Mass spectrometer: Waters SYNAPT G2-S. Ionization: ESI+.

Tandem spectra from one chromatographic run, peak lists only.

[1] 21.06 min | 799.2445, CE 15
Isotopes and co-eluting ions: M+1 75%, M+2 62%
strong (>30%): 181.830 200.113 302.863 303.797 312.096 426.681 431.244 510.237 518.744 562.634 589.541 595.291 631.554 656.600 660.937 671.317 748.962 788.523

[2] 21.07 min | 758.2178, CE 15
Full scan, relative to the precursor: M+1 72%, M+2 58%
strong (>30%): 221.084 281.051 341.017
medium (5-30%): 147.066 207.031 266.998 282.050 283.046 324.987 326.965 342.015 343.011 355.069 415.032 416.037 429.087 503.104 758.221

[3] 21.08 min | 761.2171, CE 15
strong (>30%): 207.031 281.050 282.051 283.048 341.014
medium (5-30%): 147.065 221.087 326.966 328.964 342.015 343.011 343.021 355.068 356.069 357.066 415.036 724.020 761.222

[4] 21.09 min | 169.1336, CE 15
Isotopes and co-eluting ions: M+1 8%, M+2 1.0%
strong (>30%): 107.135 111.095 119.086 140.108 154.075 157.092 169.132

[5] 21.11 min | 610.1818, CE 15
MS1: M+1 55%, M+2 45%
strong (>30%): 221.086 266.998 281.054 355.069 356.069
medium (5-30%): 147.066 207.031 221.082 222.085 267.997 268.996 282.052 283.045 326.969 357.064 400.985 415.033
weak (<5%): 223.078

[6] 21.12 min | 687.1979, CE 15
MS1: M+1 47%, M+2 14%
strong (>30%): 221.085 341.017 343.015 344.019 430.090 431.083
medium (5-30%): 147.065 207.031 222.085 267.000 268.995 281.051 283.050 342.013 342.021 355.068 357.064 431.093

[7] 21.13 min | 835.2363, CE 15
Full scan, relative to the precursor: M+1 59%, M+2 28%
strong (>30%): 221.084 281.053 282.053 283.051 355.071 356.067 357.065 357.073
medium (5-30%): 207.032 222.086 223.081 266.999 268.994 281.046 341.017 342.013 343.016 358.067

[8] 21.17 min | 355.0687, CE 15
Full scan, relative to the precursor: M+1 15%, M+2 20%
strong (>30%): 141.968 185.133 212.767 248.990 251.119 266.996 267.000 270.010 296.919 324.980 326.970 339.184
medium (5-30%): 251.970 252.964 314.063 326.964 339.859 342.016

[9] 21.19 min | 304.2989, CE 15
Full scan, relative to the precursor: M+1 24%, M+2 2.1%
strong (>30%): 212.235 212.240 304.297
medium (5-30%): 101.916 171.906 176.066 193.104 213.239 222.110 222.938 246.257 266.713 277.278 290.171
weak (<5%): 174.906 213.250 274.108 278.835

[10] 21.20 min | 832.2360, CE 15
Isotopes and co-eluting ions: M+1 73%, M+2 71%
strong (>30%): 221.084 281.050 355.069 356.070
medium (5-30%): 207.031 222.085 266.998 268.000 282.050 283.046 326.963 341.017 342.018 357.066 400.980 415.033 429.088 832.240

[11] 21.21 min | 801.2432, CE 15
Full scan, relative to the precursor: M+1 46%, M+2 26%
strong (>30%): 184.073 246.733 259.044 264.760 297.182 412.920 416.377 433.350 459.168 474.012 527.993 531.429 587.563 609.505 648.579 737.419 767.331 799.230

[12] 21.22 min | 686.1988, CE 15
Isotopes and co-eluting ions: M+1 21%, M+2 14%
strong (>30%): 147.065 207.032 221.084 266.997 341.014 341.020 342.016 343.015 355.071 357.067 430.088 431.082
medium (5-30%): 281.046 356.064 356.074 400.982 429.086 686.192

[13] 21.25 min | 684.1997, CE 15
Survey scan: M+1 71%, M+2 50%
strong (>30%): 221.084 341.017 342.018 429.088
medium (5-30%): 147.066 207.032 266.998 281.050 324.985 343.012 355.069 356.071 357.064 400.986 401.984 430.087 431.082 684.204

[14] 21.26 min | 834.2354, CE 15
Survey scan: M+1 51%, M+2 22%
strong (>30%): 221.084 266.999 281.051 283.048 341.017 342.018 355.069 356.073 357.064 357.072
medium (5-30%): 147.065 222.086 282.048 282.056 343.011 356.066 358.065 834.236

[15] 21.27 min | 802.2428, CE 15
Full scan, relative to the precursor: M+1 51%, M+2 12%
strong (>30%): 105.068 162.112 176.873 273.185 367.347 416.369 492.401 512.431 520.089 520.313 546.191 580.570 681.050 704.595 707.649 774.676 775.644 785.619

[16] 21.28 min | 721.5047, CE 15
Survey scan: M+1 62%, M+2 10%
strong (>30%): 112.897 176.872 177.920 283.269 408.356 436.304 504.514 521.399 528.677 548.332 553.219 607.554 637.923 639.549 651.394 680.908 690.652 692.332

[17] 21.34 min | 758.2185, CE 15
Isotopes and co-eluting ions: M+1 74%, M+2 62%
strong (>30%): 221.085 281.050 282.051 341.017
medium (5-30%): 147.066 149.046 207.032 266.998 283.049 326.963 342.016 343.017 355.068 415.035 429.087 430.083 503.105 758.215

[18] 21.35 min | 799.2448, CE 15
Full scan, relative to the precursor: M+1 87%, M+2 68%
strong (>30%): 178.895 297.889 346.659 440.092 490.388 504.947 509.463 533.747 547.505 582.584 591.622 613.140 652.147 658.074 704.496 719.430 726.111 766.710

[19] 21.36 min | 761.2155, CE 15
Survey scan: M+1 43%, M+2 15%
strong (>30%): 134.881 147.065 221.083 281.051 282.051 283.048 341.015 342.016 343.019
medium (5-30%): 149.047 207.031 266.997 283.059 284.047 343.010 355.065 429.089 505.103

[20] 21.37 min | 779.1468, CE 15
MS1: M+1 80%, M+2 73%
strong (>30%): 779.149
medium (5-30%): 133.083 188.940 293.132 345.659 429.505 509.463 532.135 537.479 557.721 576.716 586.652 612.302 630.235 724.611 761.376 763.296 775.383

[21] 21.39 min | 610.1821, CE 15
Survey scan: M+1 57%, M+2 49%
strong (>30%): 221.083 266.997 281.051 355.069
medium (5-30%): 147.066 267.996 268.003 282.051 326.963 356.066 356.073 357.066 400.980 400.991 401.984 415.037 446.799 526.495

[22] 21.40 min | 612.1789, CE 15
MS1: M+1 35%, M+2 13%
strong (>30%): 222.085 266.999 268.996 281.048 355.068 356.067 357.067 358.072 420.253
medium (5-30%): 147.067 149.047 268.001 282.050 357.056 400.981 401.980 402.981 612.182

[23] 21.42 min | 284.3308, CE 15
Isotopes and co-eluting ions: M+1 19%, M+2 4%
strong (>30%): 266.997 284.330
medium (5-30%): 107.087 141.067 142.075 154.004 192.981 208.974 219.096 241.949 251.967 254.928
weak (<5%): 183.175 198.127 224.912 225.111 231.741 269.984

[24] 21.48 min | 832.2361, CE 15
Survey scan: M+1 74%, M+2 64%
strong (>30%): 221.084 266.999 281.051 355.069 356.068
medium (5-30%): 147.067 207.032 222.087 282.052 326.964 341.019 342.015 343.014 356.075 357.068 415.035 429.086 832.238

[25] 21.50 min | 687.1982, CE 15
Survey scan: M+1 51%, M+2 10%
strong (>30%): 147.066 207.034 221.081 266.998 341.018 342.013 343.018 355.068 430.092 431.083
medium (5-30%): 209.030 223.081 268.996 343.006 344.017 358.070 429.087 432.087

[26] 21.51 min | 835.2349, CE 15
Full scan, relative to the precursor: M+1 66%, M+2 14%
strong (>30%): 147.066 221.085 266.996 281.052 282.049 283.048 342.020 355.067 356.066 356.073 357.066 358.067 835.227
medium (5-30%): 268.001 283.042 341.019 343.011 835.245

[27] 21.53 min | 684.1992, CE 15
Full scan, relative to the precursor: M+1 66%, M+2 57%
strong (>30%): 207.032 221.083 341.017 342.019 355.069 429.087
medium (5-30%): 147.066 208.034 222.086 266.999 281.049 282.050 324.983 343.015 400.983 430.089 431.082 684.206

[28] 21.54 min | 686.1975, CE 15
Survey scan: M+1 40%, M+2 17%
strong (>30%): 147.065 207.032 266.998 341.016 342.016 343.018 355.069 430.088
medium (5-30%): 208.035 221.082 222.086 281.053 341.026 343.009 344.009 356.070 429.089 431.082

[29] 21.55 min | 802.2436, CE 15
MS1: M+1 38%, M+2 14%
strong (>30%): 146.938
medium (5-30%): 265.324 299.182 320.718 357.772 375.284 382.268 393.115 462.285 508.975 510.652 547.323 566.443 704.559 772.399 786.671 800.666
weak (<5%): 669.283

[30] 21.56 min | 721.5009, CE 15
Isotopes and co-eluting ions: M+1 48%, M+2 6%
strong (>30%): 339.728 490.181
medium (5-30%): 112.992 183.166 190.214 198.858 213.118 239.147 292.293 335.374 389.084 538.747 551.438 621.623 714.655
weak (<5%): 173.135 277.986 327.054

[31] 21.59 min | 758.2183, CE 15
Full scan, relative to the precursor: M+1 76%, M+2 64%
strong (>30%): 281.051 341.017
medium (5-30%): 147.066 207.032 221.083 267.001 282.051 283.048 324.985 326.963 342.017 355.068 415.036 416.035 429.087 430.087 503.109 758.218

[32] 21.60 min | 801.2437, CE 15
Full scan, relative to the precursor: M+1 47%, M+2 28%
strong (>30%): 279.975
medium (5-30%): 173.216 184.076 255.235 370.780 399.411 489.403 508.868 521.485 528.370 581.228 581.402 665.936 723.081 736.252 764.203 774.654 783.663

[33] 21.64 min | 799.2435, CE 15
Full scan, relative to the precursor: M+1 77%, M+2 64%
strong (>30%): 184.074 267.154 472.689 771.623 791.993
medium (5-30%): 121.983 181.042 339.289 355.072 400.981 507.319 586.699 615.308 638.063 725.666 761.973 781.120 785.105

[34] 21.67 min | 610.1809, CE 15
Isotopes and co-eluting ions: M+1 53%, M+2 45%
strong (>30%): 147.066 266.998 281.050 355.068 400.981
medium (5-30%): 221.082 221.086 265.018 267.996 268.003 268.996 282.051 283.048 326.963 356.065 356.074 357.065 402.981

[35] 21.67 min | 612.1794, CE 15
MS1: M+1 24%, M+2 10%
strong (>30%): 147.066 221.085 223.086 266.998 267.996 268.995 281.054 283.043 284.045 328.960 355.070 356.070 357.066
medium (5-30%): 148.065 282.058 401.987 417.029 501.493

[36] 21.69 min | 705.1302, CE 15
strong (>30%): 115.070 705.121
medium (5-30%): 111.043 183.100 264.229 269.227 284.271 411.363 448.297 486.579 514.685 566.309 608.168 628.076 629.223 647.864 647.954 681.301

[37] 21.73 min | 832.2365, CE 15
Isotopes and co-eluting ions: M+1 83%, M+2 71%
strong (>30%): 221.084 281.051 355.069 356.070
medium (5-30%): 147.066 149.046 207.034 222.082 266.999 268.001 282.051 283.047 326.964 341.017 357.066 400.982 429.092 832.240

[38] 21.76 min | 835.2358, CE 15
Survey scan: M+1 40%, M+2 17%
strong (>30%): 221.085 266.999 281.051 283.049 343.016 355.068 356.069 357.067 358.067
medium (5-30%): 147.066 267.998 268.993 282.048 282.056 341.014 344.017 416.035 835.239

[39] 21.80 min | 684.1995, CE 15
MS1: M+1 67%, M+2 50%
strong (>30%): 221.084 341.016 355.070 429.089
medium (5-30%): 147.066 207.033 266.997 281.049 324.987 342.016 342.023 343.015 356.071 400.983 430.086 431.080 431.090 684.199

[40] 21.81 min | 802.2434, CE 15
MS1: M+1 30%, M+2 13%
strong (>30%): 131.948 183.059 249.002 283.254 284.265 357.072 463.991 466.816 533.336 561.249 611.503 619.897 671.983 698.677 699.397 701.879 765.844 799.995

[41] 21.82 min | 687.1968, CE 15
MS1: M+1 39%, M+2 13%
strong (>30%): 147.063 207.032 221.083 341.017 342.018 343.013 357.067 429.088 431.084
medium (5-30%): 209.030 268.995 283.049 356.069 371.323 402.980 432.096 433.075 687.203

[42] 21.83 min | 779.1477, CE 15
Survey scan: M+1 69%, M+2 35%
strong (>30%): 779.146
medium (5-30%): 119.086 264.294 272.196 282.047 395.177 496.912 500.397 508.441 510.463 534.814 626.854 664.069 688.565 718.053 740.623 748.513 753.867

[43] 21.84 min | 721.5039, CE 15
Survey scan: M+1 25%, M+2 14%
strong (>30%): 114.893 171.150 172.167 299.148 301.166 350.147 393.237 423.354 439.240 487.844 528.973 533.390 627.506 639.172 673.866 683.399 685.752 707.480

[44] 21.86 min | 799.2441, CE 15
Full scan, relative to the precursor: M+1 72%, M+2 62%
strong (>30%): 139.906 291.348 294.760 310.669 401.467 404.473 408.484 503.072 545.148 557.083 626.388 651.880 682.756 687.859 742.009 765.512 766.141 779.910

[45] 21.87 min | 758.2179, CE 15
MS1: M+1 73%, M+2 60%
strong (>30%): 281.051 341.017
medium (5-30%): 147.066 207.032 221.086 266.994 282.051 283.050 326.964 342.016 343.017 355.069 397.717 415.036 416.037 429.085 503.105 758.221

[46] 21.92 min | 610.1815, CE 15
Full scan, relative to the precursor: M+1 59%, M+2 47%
strong (>30%): 221.084 266.998 281.051 355.068 356.070 400.981
medium (5-30%): 147.065 207.032 222.083 267.004 267.998 268.998 281.045 282.051 326.965 357.064 416.039 610.182

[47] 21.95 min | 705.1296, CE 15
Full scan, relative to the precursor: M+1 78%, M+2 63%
strong (>30%): 705.120 705.136
medium (5-30%): 147.067 184.171 185.938 207.811 227.200 255.233 282.049 341.023 359.117 376.134 428.320 458.091 499.150 607.357 627.473 662.819

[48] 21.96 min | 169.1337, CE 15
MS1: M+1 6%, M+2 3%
strong (>30%): 136.075 153.138 169.133
medium (5-30%): 156.071

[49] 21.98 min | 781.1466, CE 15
strong (>30%): 781.135 781.149
medium (5-30%): 112.898 227.201 345.411 360.221 372.654 413.297 509.452 510.457 536.468 537.486 643.545 647.904 731.781 749.475 749.573 774.968

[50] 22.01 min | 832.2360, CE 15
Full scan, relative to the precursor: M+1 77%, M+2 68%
strong (>30%): 221.084 281.051 355.068
medium (5-30%): 147.065 207.030 266.998 282.051 283.046 326.963 341.016 342.017 356.068 356.079 357.067 400.981 415.036 416.040 832.234

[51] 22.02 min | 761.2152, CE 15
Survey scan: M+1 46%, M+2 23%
strong (>30%): 221.085 281.050 282.051 283.046
medium (5-30%): 147.065 223.082 284.049 328.962 341.013 341.021 342.012 343.017 344.011 356.066 417.028 431.080 505.108 761.217

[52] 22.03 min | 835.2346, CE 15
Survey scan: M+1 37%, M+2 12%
strong (>30%): 221.083 222.084 266.998 281.050 355.070 356.069 357.066 358.070 835.234
medium (5-30%): 207.032 282.049 283.044 327.963 341.020 342.019 402.976 404.988 416.031

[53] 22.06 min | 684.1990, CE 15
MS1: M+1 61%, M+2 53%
strong (>30%): 221.083 341.017 355.068 429.089
medium (5-30%): 147.066 207.032 222.083 266.998 281.050 324.986 342.017 343.013 356.069 400.983 429.081 430.088 431.085 684.194

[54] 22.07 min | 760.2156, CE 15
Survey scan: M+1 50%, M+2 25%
strong (>30%): 221.083 281.050 282.052 283.046 341.016
medium (5-30%): 147.065 149.046 207.032 265.018 326.965 342.012 342.021 343.016 355.071 416.033 431.084 505.103 760.212

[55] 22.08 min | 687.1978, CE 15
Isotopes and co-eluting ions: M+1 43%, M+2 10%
strong (>30%): 147.063 222.084 281.049 281.054 283.048 341.016 342.014 343.017 355.066 357.066 431.085
medium (5-30%): 209.033 221.081 223.087 266.995 267.002 432.093 687.194

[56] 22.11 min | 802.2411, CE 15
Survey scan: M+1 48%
strong (>30%): 133.089 144.099 177.160 185.073 210.115 312.070 508.371 524.251 532.515 540.405 620.398 650.694 665.423 712.104 766.444 777.679 796.470 799.554

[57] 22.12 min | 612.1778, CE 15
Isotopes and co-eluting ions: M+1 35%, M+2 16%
strong (>30%): 147.065 221.084 266.997 267.005 267.995 268.995 281.051 282.053 283.047 355.073 356.070 357.063 358.069 359.061
medium (5-30%): 222.083 223.081 328.965 357.071

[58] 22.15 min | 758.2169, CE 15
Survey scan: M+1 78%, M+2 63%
strong (>30%): 281.050 341.017
medium (5-30%): 147.066 207.032 221.085 266.999 282.050 283.049 324.985 326.967 342.015 343.015 355.070 415.034 429.086 430.085 503.109 758.217

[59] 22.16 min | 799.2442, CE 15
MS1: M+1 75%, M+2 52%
strong (>30%): 202.902 252.832 278.251 320.991 326.975 491.544 499.161 518.413 585.739 593.542 600.806 639.337 665.876 666.787 684.981 738.620 773.648 774.642

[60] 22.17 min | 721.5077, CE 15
strong (>30%): 110.062 254.800 260.154 281.048 400.327 464.037 485.950 491.415 538.663 546.539 571.723 589.180 650.867 658.180 672.063 678.560 705.505 721.513

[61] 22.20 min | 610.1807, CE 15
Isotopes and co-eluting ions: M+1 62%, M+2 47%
strong (>30%): 221.084 266.999 281.050 355.068
medium (5-30%): 147.066 222.086 266.992 268.001 268.993 282.049 326.969 356.066 357.058 357.070 358.068 400.979 469.756 610.185

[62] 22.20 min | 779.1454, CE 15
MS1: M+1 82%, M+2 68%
strong (>30%): 779.146
medium (5-30%): 107.057 137.133 232.108 296.297 331.138 346.952 419.223 485.315 535.710 542.176 571.788 583.901 594.392 694.310 702.411 729.733 766.836

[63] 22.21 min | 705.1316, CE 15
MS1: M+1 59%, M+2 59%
strong (>30%): 377.857 705.127
medium (5-30%): 160.905 165.091 176.872 324.049 330.098 433.737 544.565 559.842 584.933 606.315 623.755 670.862 680.508
weak (<5%): 103.108 368.354 462.887

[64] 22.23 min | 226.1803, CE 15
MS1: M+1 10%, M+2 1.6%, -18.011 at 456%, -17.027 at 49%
strong (>30%): 109.063 135.103 137.088 144.081 151.041 152.107 155.081 156.079 163.088 169.183 181.166 192.980 207.148 208.039 208.129 209.151 209.157 212.239

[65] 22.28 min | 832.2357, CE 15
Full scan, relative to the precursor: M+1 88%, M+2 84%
strong (>30%): 221.084 281.050 341.015 355.068 356.070
medium (5-30%): 147.065 207.031 266.997 268.997 282.050 282.056 283.048 326.964 342.018 357.066 415.037 429.086 832.237

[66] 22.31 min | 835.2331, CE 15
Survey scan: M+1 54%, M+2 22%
strong (>30%): 179.133 266.998 268.997 281.051 355.070 356.069 357.068 358.065
medium (5-30%): 207.033 221.085 281.046 281.059 282.046 283.045 284.053 341.020 343.011 835.239

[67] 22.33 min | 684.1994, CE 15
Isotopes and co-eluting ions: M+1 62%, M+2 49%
strong (>30%): 207.032 221.084 341.017 342.016 355.067 429.086
medium (5-30%): 147.063 147.068 266.998 281.049 324.986 343.013 356.068 400.983 430.077 430.087 431.083 684.203

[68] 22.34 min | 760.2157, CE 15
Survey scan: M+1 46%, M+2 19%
strong (>30%): 147.066 221.084 281.049 281.054 282.050 283.044 341.016 342.018 343.013
medium (5-30%): 148.065 149.044 207.033 283.052 326.966 415.039 416.038 429.083 760.220

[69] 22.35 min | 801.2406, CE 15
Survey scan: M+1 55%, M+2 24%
strong (>30%): 109.107 147.081 181.099 184.072 227.195 288.241 294.787 344.251 474.771 528.174 533.461 567.969 605.664 721.289 752.181 754.400 774.652 799.495

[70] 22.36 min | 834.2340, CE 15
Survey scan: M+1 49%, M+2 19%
strong (>30%): 207.030 221.084 281.051 282.050 341.019 355.068 356.070 357.065
medium (5-30%): 147.066 222.084 266.995 267.000 283.052 326.965 350.292 416.037 417.031 834.237

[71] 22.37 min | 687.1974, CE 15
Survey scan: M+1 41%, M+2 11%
strong (>30%): 223.081 341.016 342.016 343.015 357.071 431.088
medium (5-30%): 147.065 207.032 209.029 221.084 266.999 267.993 283.050 325.985 402.982 430.093 432.087 687.197

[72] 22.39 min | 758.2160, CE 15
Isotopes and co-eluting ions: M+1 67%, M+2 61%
strong (>30%): 221.084 281.051 341.017
medium (5-30%): 147.066 207.032 222.084 266.998 282.051 283.047 326.964 342.016 343.015 355.069 415.035 416.035 429.088 503.103 758.222

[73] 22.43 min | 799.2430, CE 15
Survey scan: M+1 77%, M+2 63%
strong (>30%): 176.873 184.073 186.826 208.138 340.829 500.612 519.683 538.490 576.653 591.490 608.836 614.895 702.456 743.408 761.394 783.634 790.969 797.489

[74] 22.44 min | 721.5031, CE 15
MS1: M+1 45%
strong (>30%): 112.896 251.235 292.293 316.811 386.998 415.031 421.135 421.338 454.424 462.656 486.422 516.743 528.920 537.331 553.339 604.068 629.314 703.676
